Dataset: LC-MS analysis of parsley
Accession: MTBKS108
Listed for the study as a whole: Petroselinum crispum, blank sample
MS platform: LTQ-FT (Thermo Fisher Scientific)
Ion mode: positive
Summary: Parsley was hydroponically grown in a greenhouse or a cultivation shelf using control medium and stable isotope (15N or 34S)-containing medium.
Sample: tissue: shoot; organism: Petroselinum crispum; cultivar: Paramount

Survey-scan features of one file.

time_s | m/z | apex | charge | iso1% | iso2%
939 | 230.9898 | 6.0e4 | 1 | 8 | 10
939 | 423.0167 | 2.9e4 | 1 | 20 | 14
943 | 183.0858 | 3.6e4 | - | - | -
947 | 183.0858 | 4.1e4 | - | - | -
953 | 230.9900 | 5.1e4 | - | - | -
982 | 183.0858 | 3.8e4 | - | - | -
988 | 183.0862 | 3.7e4 | - | - | -
998 | 381.0789 | 5.3e4 | - | - | -
1067 | 183.0858 | 3.0e4 | 1 | 10 | -
1078 | 381.0789 | 3.4e4 | - | - | -
1094 | 183.0866 | 2.3e4 | - | - | -
1155 | 183.0858 | 2.6e4 | - | - | -
1168 | 183.0860 | 2.5e4 | - | - | -
1218 | 183.0861 | 2.3e4 | - | - | -
1222 | 522.2021 | 4.8e4 | 1 | 21 | -
1235 | 316.1599 | 6.3e4 | 1 | 14 | -
1235 | 480.2069 | 3.2e4 | 1 | 16 | -
1235 | 183.0859 | 2.4e4 | - | - | -
1237 | 284.0974 | 2.6e4 | - | - | -
1238 | 607.2075 | 1.1e5 | - | - | -
1238 | 608.2124 | 1.0e5 | - | - | -
1238 | 648.1709 | 8.5e4 | - | - | -
1238 | 624.2340 | 5.6e4 | - | - | -
1238 | 356.1184 | 4.8e4 | - | - | -
1238 | 606.2170 | 4.5e4 | - | - | -
1238 | 348.0701 | 4.3e4 | - | - | -
1238 | 646.1754 | 4.1e4 | - | - | -
1238 | 263.0872 | 3.6e4 | - | - | -
1238 | 578.2022 | 3.0e4 | - | - | -
1238 | 526.1938 | 2.5e4 | - | - | -
1238 | 650.0001 | 2.5e4 | - | - | -
1238 | 286.1495 | 2.4e4 | - | - | -
1238 | 339.0920 | 2.3e4 | - | - | -
1238 | 613.8896 | 2.1e4 | - | - | -
1240 | 572.1664 | 6.4e4 | - | - | -
1240 | 617.1700 | 5.0e4 | - | - | -
1240 | 388.1433 | 5.0e4 | - | - | -
1240 | 638.2132 | 3.8e4 | - | - | -
1240 | 930.2652 | 3.4e4 | - | - | -
1240 | 254.1232 | 3.2e4 | - | - | -
